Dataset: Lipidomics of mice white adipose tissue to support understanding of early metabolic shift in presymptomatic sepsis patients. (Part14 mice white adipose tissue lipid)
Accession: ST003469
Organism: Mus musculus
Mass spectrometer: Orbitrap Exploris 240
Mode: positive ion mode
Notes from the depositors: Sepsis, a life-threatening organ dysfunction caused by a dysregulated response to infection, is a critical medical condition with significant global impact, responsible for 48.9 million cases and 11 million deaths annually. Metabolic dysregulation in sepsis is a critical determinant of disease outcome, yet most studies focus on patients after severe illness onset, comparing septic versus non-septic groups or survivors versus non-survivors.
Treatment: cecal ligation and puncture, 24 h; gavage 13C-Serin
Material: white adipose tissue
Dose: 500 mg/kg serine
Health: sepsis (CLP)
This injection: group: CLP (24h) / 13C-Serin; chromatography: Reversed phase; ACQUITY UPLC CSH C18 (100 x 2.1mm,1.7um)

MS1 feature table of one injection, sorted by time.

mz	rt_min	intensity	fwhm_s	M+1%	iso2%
502.344	3.71	3.0e5	3	-	-
225.061	3.76	2.2e6	5	-	-
717.231	3.77	3.2e6	5	41	-
716.229	3.77	3.0e6	6	-	-
651.146	3.77	2.4e6	5	-	-
743.240	3.77	2.4e6	5	-	-
227.452	3.77	2.2e6	4	-	-
268.978	3.77	1.8e6	5	-	-
746.222	3.77	1.5e6	6	-	-
519.139	3.78	3.2e6	5	-	-
285.010	3.78	2.8e6	4	-	-
227.022	3.78	2.2e6	5	-	-
224.063	3.78	1.8e6	5	-	-
281.052	3.78	1.4e6	6	-	-
729.225	3.79	3.2e6	5	-	-
227.448	3.79	1.6e6	5	-	-
633.151	3.80	2.0e6	3	53	-
521.118	3.82	2.2e6	3	38	-
670.241	3.82	1.2e6	5	-	-
672.240	3.82	4.7e5	3	-	-
656.226	3.83	2.4e6	5	-	-
554.176	3.84	6.7e5	33	52	-
544.391	3.84	3.2e5	5	-	-
572.422	3.85	1.5e6	5	42	13
852.232	3.85	3.2e5	3	-	-
538.145	3.85	3.0e5	9	-	-
499.334	3.86	7.3e5	5	26	-
354.409	3.87	1.1e6	5	23	-
388.394	3.87	1.1e6	59	-	-
612.164	3.88	3.7e5	5	-	-
669.153	3.90	7.6e5	3	-	-
670.155	3.90	5.9e5	3	53	33
734.224	3.90	5.1e5	3	38	-
709.146	3.90	4.0e5	4	73	50
675.676	3.95	2.5e6	3	53	11
360.324	3.95	6.3e5	4	25	-
340.394	3.96	2.0e6	5	27	3
744.224	3.97	7.4e5	5	66	-
716.194	3.97	4.3e5	5	62	51
432.300	3.99	3.4e6	6	31	5
483.407	3.99	5.7e5	3	40	-
409.310	4.01	1.5e6	5	-	-
472.240	4.01	4.2e5	5	27	41
583.484	4.02	4.0e5	4	40	-
510.395	4.02	3.9e5	4	37	-
448.274	4.03	1.0e6	6	32	8
468.371	4.03	5.0e5	3	-	-
469.367	4.03	2.8e5	5	-	-
781.191	4.04	4.0e5	4	69	35
836.254	4.04	3.4e5	4	71	68
822.147	4.05	2.1e6	5	75	61
593.158	4.05	7.2e5	5	-	-
780.190	4.05	4.7e5	4	-	-
594.158	4.05	4.6e5	5	56	-
760.254	4.06	2.1e6	5	65	51
586.439	4.06	9.5e5	4	35	10
513.349	4.06	6.5e5	5	33	-
371.240	4.06	5.6e5	5	22	-
439.274	4.06	4.8e5	5	30	-
214.918	4.06	4.0e5	9	-	-
534.223	4.06	3.9e5	3	-	-
210.110	4.06	3.4e5	4	-	-
732.223	4.07	2.4e6	5	62	50
300.145	4.07	3.7e5	55	-	-
746.238	4.08	9.1e5	5	60	46
709.148	4.09	8.0e5	7	70	61
538.181	4.09	7.6e5	5	50	32
598.148	4.09	4.3e5	3	-	-
725.120	4.09	3.4e5	5	-	-
908.294	4.10	3.0e5	5	-	-
909.295	4.10	2.8e5	4	88	49
657.227	4.10	2.8e5	20	-	-
852.230	4.12	1.9e6	4	80	69
398.399	4.12	5.1e5	5	31	-
255.195	4.12	2.7e5	4	-	-
419.316	4.13	5.0e5	10	30	-
840.159	4.13	2.8e5	8	-	-
595.136	4.14	3.7e6	4	50	36
730.245	4.14	3.3e6	4	59	48
505.086	4.14	1.5e6	4	45	28
723.143	4.14	1.1e6	4	64	65
685.186	4.14	1.0e6	4	-	-
803.655	4.14	9.5e5	3	-	-
686.187	4.14	9.3e5	4	67	-
577.127	4.14	6.3e5	4	58	30
489.055	4.14	5.3e5	4	-	-
424.264	4.14	5.1e5	5	33	-
265.253	4.14	3.2e5	4	-	-
445.120	4.15	1.5e6	5	40	27
707.169	4.15	1.3e6	3	60	46
297.279	4.15	1.3e6	5	22	-
312.326	4.15	1.0e6	4	-	-
760.278	4.15	4.5e5	3	-	-
716.228	4.15	3.3e5	5	-	-
617.153	4.16	9.9e5	5	57	45
764.160	4.16	5.5e5	4	68	44
746.260	4.16	3.8e5	4	49	-
503.107	4.17	1.4e6	5	-	-
299.062	4.17	1.2e6	5	17	16
1006.767	4.17	1.1e6	5	72	34
